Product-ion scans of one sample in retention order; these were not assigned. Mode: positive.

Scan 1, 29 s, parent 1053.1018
# mz, Int. (%)
924.007, 10
923.011, 24
922.010, 100
921.387, 2
920.917, 2
920.032, 2
919.646, 3
918.327, 2
732.707, 2
645.211, 2
632.094, 2
473.239, 2
373.211, 2
325.149, 3
296.101, 2
282.142, 2
179.015, 3
132.102, 10

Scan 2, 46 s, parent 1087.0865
# mz, Int. (%)
924.020, 2
923.011, 17
922.131, 2
922.009, 100
921.397, 2
763.151, 3
188.069, 3
167.095, 3
166.086, 19
120.080, 6

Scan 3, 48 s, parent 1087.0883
# mz, Int. (%)
924.128, 3
924.011, 3
923.012, 15
922.506, 3
922.010, 100
920.852, 3
805.407, 3
745.141, 3
167.086, 3
166.083, 11
165.099, 3
162.116, 3
131.052, 2
120.082, 6

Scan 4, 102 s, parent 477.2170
# mz, Int. (%)
412.118, 18
394.197, 21
369.128, 17
325.102, 18
319.120, 15
315.168, 17
312.228, 17
289.137, 16
256.128, 23
250.113, 35
237.083, 19
234.105, 21
230.137, 16
229.116, 26
221.126, 15
213.092, 17
203.099, 100
202.142, 21
199.078, 16
186.073, 29
182.073, 20
180.081, 18
167.079, 18
159.992, 19
159.111, 16
158.097, 16
147.073, 22
143.077, 16
140.068, 47
137.071, 17
131.052, 16
131.007, 17
130.069, 22
128.038, 17
117.062, 18
111.094, 16

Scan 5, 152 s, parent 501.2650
# mz, Int. (%)
499.293, 17
363.148, 15
326.146, 15
300.119, 20
299.175, 25
284.097, 28
283.093, 44
271.139, 18
270.128, 19
256.131, 22
247.101, 17
244.094, 15
242.108, 15
241.081, 20
237.080, 25
228.136, 17
226.085, 18
216.149, 19
214.088, 17
210.113, 16
205.090, 15
204.106, 20
203.103, 100
198.098, 16
194.123, 18
189.093, 15
188.067, 53
185.130, 68
184.110, 18
171.077, 30
158.085, 16
157.135, 56
155.084, 15
145.065, 19
141.068, 16
86.097, 38

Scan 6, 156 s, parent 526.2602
# mz, Int. (%)
523.247, 17
508.263, 14
439.171, 14
437.214, 33
397.213, 21
393.215, 15
391.203, 21
354.012, 13
347.204, 13
341.259, 14
341.223, 46
336.170, 13
288.124, 14
279.102, 16
254.156, 16
244.166, 29
228.114, 20
227.113, 95
227.064, 15
226.147, 26
209.102, 33
195.824, 14
195.114, 19
187.069, 37
183.143, 13
173.085, 14
166.056, 13
157.099, 13
155.083, 15
149.020, 14
138.065, 27
120.046, 15
111.079, 14
110.071, 100
102.052, 23
86.098, 13

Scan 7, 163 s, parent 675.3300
# mz, Int. (%)
675.331, 100
659.310, 23
658.293, 14
582.286, 11
560.203, 10
511.259, 11
498.170, 11
472.232, 15
384.179, 11
355.188, 11
340.180, 13
330.208, 10
328.206, 11
301.182, 11
300.158, 13
294.124, 10
286.151, 13
285.124, 14
274.139, 10
269.123, 17
258.110, 18
244.128, 18
244.089, 13
241.160, 18
241.124, 21
234.257, 13
224.100, 12
218.109, 11
217.119, 20
215.135, 13
213.161, 12
203.085, 15
187.072, 16
157.107, 16
141.107, 13
129.104, 12

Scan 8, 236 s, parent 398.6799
# mz, Int. (%)
398.679, 20
389.673, 11
379.272, 9
372.846, 9
372.700, 8
371.216, 10
367.152, 9
350.256, 8
350.147, 13
349.189, 9
349.149, 25
341.141, 11
327.666, 10
327.144, 12
326.141, 100
319.098, 10
317.136, 21
305.131, 8
294.130, 8
285.126, 23
262.122, 15
237.098, 13
235.119, 8
229.155, 12
229.113, 8
227.092, 12
226.154, 8
221.102, 9
219.126, 10
213.090, 16
171.079, 9
170.091, 8
156.074, 19
84.095, 11

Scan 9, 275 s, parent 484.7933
# mz, Int. (%)
479.309, 29
474.279, 46
473.273, 35
473.217, 28
450.710, 27
413.334, 28
398.248, 34
397.243, 95
386.656, 26
376.224, 33
354.869, 35
350.103, 25
345.703, 27
343.174, 40
342.181, 50
325.177, 25
299.182, 31
298.176, 64
297.688, 30
297.185, 85
296.196, 100
284.179, 28
279.167, 28
247.163, 25
246.130, 26
199.147, 27
197.129, 34
183.145, 43
171.153, 28
171.112, 43
169.136, 29
140.080, 25
133.106, 25
132.101, 43
129.105, 26
120.079, 36

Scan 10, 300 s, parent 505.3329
# mz, Int. (%)
505.333, 100
440.689, 9
435.102, 9
416.143, 9
412.994, 9
377.191, 10
362.217, 7
359.061, 11
350.684, 14
348.144, 9
337.213, 8
325.002, 11
301.952, 9
300.982, 8
299.972, 12
299.057, 9
296.207, 10
269.051, 9
266.329, 8
259.989, 9
256.036, 8
235.897, 7
233.199, 9
232.026, 12
226.901, 13
199.140, 9
197.089, 8
195.955, 9
179.045, 9
169.090, 8
163.092, 12
133.085, 10
130.078, 11
112.016, 8
110.060, 7
97.043, 9

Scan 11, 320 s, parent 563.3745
# mz, Int. (%)
563.374, 100
561.258, 8
532.021, 8
512.789, 7
499.888, 9
477.252, 7
470.333, 6
451.369, 6
445.937, 8
444.905, 7
438.001, 8
434.724, 8
433.051, 7
428.040, 7
425.256, 6
395.066, 10
373.218, 6
351.112, 10
333.021, 8
326.904, 8
326.214, 11
300.996, 8
300.110, 9
287.972, 9
267.053, 10
262.920, 10
257.192, 8
229.146, 7
189.030, 8
185.087, 7
175.037, 7
173.087, 11
161.148, 10
147.075, 7
131.002, 8
98.983, 10

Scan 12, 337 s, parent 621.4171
# mz, Int. (%)
621.415, 100
619.848, 11
603.418, 10
567.312, 10
547.325, 8
540.004, 14
538.262, 12
535.199, 9
531.004, 14
515.065, 10
507.482, 9
491.166, 10
483.797, 11
478.001, 10
461.016, 13
452.848, 10
441.277, 9
427.271, 12
416.829, 9
403.771, 13
396.312, 9
334.790, 9
329.962, 11
326.192, 10
325.945, 9
320.972, 10
298.167, 12
272.936, 14
227.140, 14
211.068, 11
196.011, 13
177.007, 10
172.882, 10
162.043, 11
155.092, 8
117.099, 14

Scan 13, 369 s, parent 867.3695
# mz, Int. (%)
843.592, 3
817.275, 3
776.044, 2
764.029, 2
639.974, 2
604.933, 2
592.558, 2
579.235, 2
573.850, 2
508.615, 3
456.952, 3
456.173, 4
455.166, 23
454.169, 41
453.166, 100
449.116, 3
448.678, 3
445.182, 2
437.209, 3
437.183, 4
415.656, 3
402.764, 2
327.256, 3
324.052, 3
307.968, 3
288.809, 2
257.122, 3
216.971, 3
135.086, 2
116.088, 3

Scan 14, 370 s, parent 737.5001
# mz, Int. (%)
737.503, 100
734.969, 9
717.494, 11
707.164, 13
697.045, 10
690.140, 9
653.599, 10
627.250, 11
596.334, 9
560.105, 9
553.037, 11
550.278, 10
520.992, 9
507.867, 11
470.014, 9
466.323, 10
465.512, 10
452.193, 9
439.221, 11
437.195, 19
408.928, 11
365.220, 10
359.762, 14
310.128, 10
249.079, 12
248.913, 9
230.110, 13
229.128, 9
227.128, 10
212.094, 12
186.125, 18
166.978, 10
139.028, 9
131.000, 11
117.088, 15
87.041, 13

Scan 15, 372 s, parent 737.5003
# mz, Int. (%)
737.500, 100
707.428, 7
672.024, 6
644.115, 9
642.819, 9
634.350, 8
625.161, 6
625.046, 7
611.950, 6
592.496, 7
569.051, 10
539.896, 8
531.916, 6
529.626, 6
514.857, 7
500.867, 8
472.085, 9
466.938, 11
455.174, 6
438.200, 7
437.186, 12
434.915, 9
406.668, 8
356.193, 6
277.947, 6
270.959, 6
234.175, 9
175.035, 7
167.025, 9
166.984, 7
151.007, 7
135.000, 9
133.079, 6
131.000, 7
117.090, 7
115.038, 7

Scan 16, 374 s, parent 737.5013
# mz, Int. (%)
737.499, 100
733.353, 8
701.356, 7
649.140, 7
648.973, 7
641.197, 8
630.001, 9
607.013, 7
600.823, 7
586.044, 9
536.764, 8
518.753, 7
497.850, 11
492.136, 7
478.865, 7
478.291, 10
462.930, 8
438.201, 15
413.257, 7
413.220, 7
406.824, 6
390.814, 10
363.076, 7
345.388, 7
345.159, 7
345.011, 7
332.165, 8
230.113, 9
228.133, 8
175.095, 8
175.029, 6
151.007, 8
140.992, 10
129.102, 10
117.092, 10
115.045, 7

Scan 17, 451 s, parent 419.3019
# mz, Int. (%)
401.131, 52
380.369, 53
377.100, 54
366.159, 60
362.198, 56
356.842, 49
345.011, 54
343.894, 61
343.050, 47
339.202, 49
331.854, 49
310.863, 71
302.128, 48
301.130, 46
292.922, 55
252.969, 47
248.095, 61
236.921, 84
228.163, 47
226.150, 52
217.956, 69
207.021, 57
187.111, 58
179.977, 49
165.168, 76
165.052, 66
156.012, 66
150.027, 65
136.077, 65
133.030, 48
123.124, 64
119.881, 51
119.047, 100
95.084, 55
84.083, 73
81.071, 70

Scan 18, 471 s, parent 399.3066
# mz, Int. (%)
399.306, 100
397.425, 8
352.350, 12
312.298, 9
296.306, 6
283.257, 11
271.149, 18
230.140, 11
228.993, 12
208.930, 10
172.039, 11
167.020, 8
163.067, 10
125.118, 10

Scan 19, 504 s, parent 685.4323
# mz, Int. (%)
685.434, 100
683.320, 9
683.153, 7
682.364, 6
681.403, 10
666.248, 5
628.400, 6
628.315, 5
609.380, 6
605.138, 6
595.169, 6
575.494, 6
569.396, 6
561.455, 7
554.356, 6
548.488, 6
547.467, 11
545.438, 7
522.440, 6
492.091, 7
459.271, 5
413.187, 9
400.318, 6
356.286, 5
355.273, 7
354.264, 15
353.262, 71
311.115, 5
280.271, 8
277.198, 6
193.118, 8
147.959, 6
141.973, 6
137.133, 6
123.121, 7
120.965, 7

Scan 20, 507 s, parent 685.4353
# mz, Int. (%)
685.434, 100
664.462, 4
646.443, 4
596.296, 4
549.570, 5
547.472, 12
542.430, 5
498.272, 4
452.288, 5
431.275, 5
409.258, 4
400.168, 4
389.322, 4
379.261, 5
358.146, 4
357.417, 5
356.268, 5
355.274, 11
354.267, 31
353.437, 5
353.337, 6
353.265, 88
352.309, 4
332.267, 5
303.671, 5
288.927, 4
280.265, 5
263.114, 5
200.864, 6
195.941, 4
194.242, 5
173.015, 5
157.086, 4
149.910, 6
133.083, 4
121.097, 4

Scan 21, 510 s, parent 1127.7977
# mz, Int. (%)
1126.148, 3
1083.930, 3
995.480, 3
924.397, 3
869.974, 3
798.994, 4
753.276, 3
748.564, 4
716.339, 3
685.434, 3
679.475, 3
667.378, 4
659.064, 3
564.527, 5
530.056, 4
511.349, 4
485.307, 4
483.994, 4
483.469, 3
469.458, 4
468.352, 4
468.197, 4
467.357, 17
466.423, 5
466.358, 21
465.450, 6
465.354, 100
462.075, 3
440.734, 4
407.265, 4
332.107, 4
311.266, 3
291.976, 4
257.169, 5
252.097, 4
205.086, 5

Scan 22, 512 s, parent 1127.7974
# mz, Int. (%)
1085.029, 5
1001.585, 5
940.404, 5
914.565, 4
872.174, 4
734.300, 5
708.005, 5
685.418, 5
672.245, 4
549.499, 6
509.046, 5
503.865, 5
485.806, 4
470.768, 4
469.213, 5
467.457, 4
467.361, 6
466.474, 5
466.359, 41
465.431, 11
465.352, 100
465.036, 4
464.364, 5
463.345, 4
461.327, 5
448.906, 4
443.384, 4
433.114, 5
395.240, 6
395.086, 4
370.385, 4
335.933, 7
333.761, 5
280.871, 5
167.051, 5
98.105, 5

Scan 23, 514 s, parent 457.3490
# mz, Int. (%)
457.347, 100
455.326, 14
441.198, 8
426.877, 8
403.192, 9
383.223, 12
371.170, 5
363.288, 7
357.139, 12
322.116, 11
320.149, 11
313.286, 12
295.226, 8
271.185, 8
211.987, 8
206.998, 6
189.161, 7
184.890, 6
176.099, 9
137.052, 13
131.159, 6
128.953, 8
123.118, 10
119.090, 5

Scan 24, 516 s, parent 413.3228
# mz, Int. (%)
413.320, 100
410.461, 8
396.423, 9
392.140, 7
375.249, 8
371.148, 6
335.139, 7
266.060, 9
264.079, 8
223.958, 7
176.902, 7
176.067, 11
161.131, 9
145.098, 9
110.918, 7
109.100, 11

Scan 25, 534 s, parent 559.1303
# mz, Int. (%)
559.131, 100
557.413, 10
521.369, 12
501.339, 10
493.377, 15
453.763, 11
447.471, 11
444.034, 13
414.268, 11
413.301, 17
411.348, 12
398.226, 15
373.096, 10
371.102, 11
359.061, 11
358.975, 11
357.075, 10
356.069, 17
355.076, 11
353.669, 11
337.246, 12
336.272, 11
302.865, 14
301.057, 14
290.993, 16
288.002, 10
273.071, 11
231.152, 13
225.051, 11
223.058, 12
204.131, 13
203.124, 11
203.101, 14
193.116, 15
162.905, 13
86.098, 16

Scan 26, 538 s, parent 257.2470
# mz, Int. (%)
202.083, 13
202.046, 15
197.081, 12
189.082, 12
188.070, 42
187.057, 13
175.062, 100
147.068, 41
146.061, 16
130.064, 15
129.064, 16
128.057, 12
126.033, 15
122.103, 11
118.067, 14
93.073, 12

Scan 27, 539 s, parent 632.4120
# mz, Int. (%)
632.409, 100
630.393, 24
603.444, 18
587.365, 22
575.363, 15
573.395, 23
572.387, 26
569.232, 16
522.395, 21
520.407, 17
520.325, 21
520.285, 21
518.240, 25
506.336, 16
504.218, 15
496.437, 15
465.333, 16
461.276, 19
460.264, 44
362.282, 16
348.142, 16
326.013, 17
309.173, 17
301.208, 16
284.816, 17
269.097, 24
262.141, 20
246.198, 19
242.281, 17
231.019, 19
162.902, 17
140.066, 18
117.094, 25
115.075, 21
99.080, 16
95.084, 19

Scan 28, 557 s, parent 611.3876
# mz, Int. (%)
611.388, 100
609.357, 10
608.567, 12
608.449, 10
604.811, 10
596.479, 9
595.097, 9
553.360, 11
539.383, 10
479.387, 10
477.378, 9
468.223, 8
447.172, 11
427.280, 9
419.219, 8
417.304, 9
417.263, 8
403.283, 9
389.177, 11
386.761, 9
316.786, 10
313.304, 8
301.151, 9
299.157, 9
263.133, 11
262.164, 9
261.161, 9
258.156, 12
229.137, 20
203.127, 15
201.123, 10
133.083, 8
113.132, 10
89.059, 10
87.043, 17
80.894, 13

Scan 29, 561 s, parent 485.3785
# mz, Int. (%)
485.379, 100
429.193, 7
427.313, 8
419.813, 9
401.262, 4
399.230, 16
393.196, 8
391.172, 10
373.184, 7
369.235, 11
349.048, 8
348.228, 9
345.240, 6
325.038, 10
305.093, 7
294.011, 12
277.129, 8
268.810, 10
256.278, 11
255.222, 11
254.141, 8
227.995, 9
198.185, 5
176.065, 22
175.140, 7
163.067, 10
148.003, 14

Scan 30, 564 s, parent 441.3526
# mz, Int. (%)
441.353, 100
439.496, 8
439.216, 6
438.495, 9
406.411, 11
404.178, 5
385.179, 5
380.399, 8
371.162, 7
345.166, 7
342.280, 7
321.805, 9
310.316, 9
283.101, 11
278.083, 6
275.206, 7
253.105, 7
239.169, 6
237.101, 7
231.139, 8
219.211, 10
196.128, 5
193.199, 10
184.887, 8
172.109, 4
168.916, 8
166.191, 6
162.912, 6

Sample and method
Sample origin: Pseudomonas aeruginosa
Acquired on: maXis
Preparation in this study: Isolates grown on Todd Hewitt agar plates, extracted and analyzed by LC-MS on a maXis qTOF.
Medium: Todd Hewitt agar
Material: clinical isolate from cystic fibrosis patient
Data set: CF Strains Todd Hewitt Agar
MassIVE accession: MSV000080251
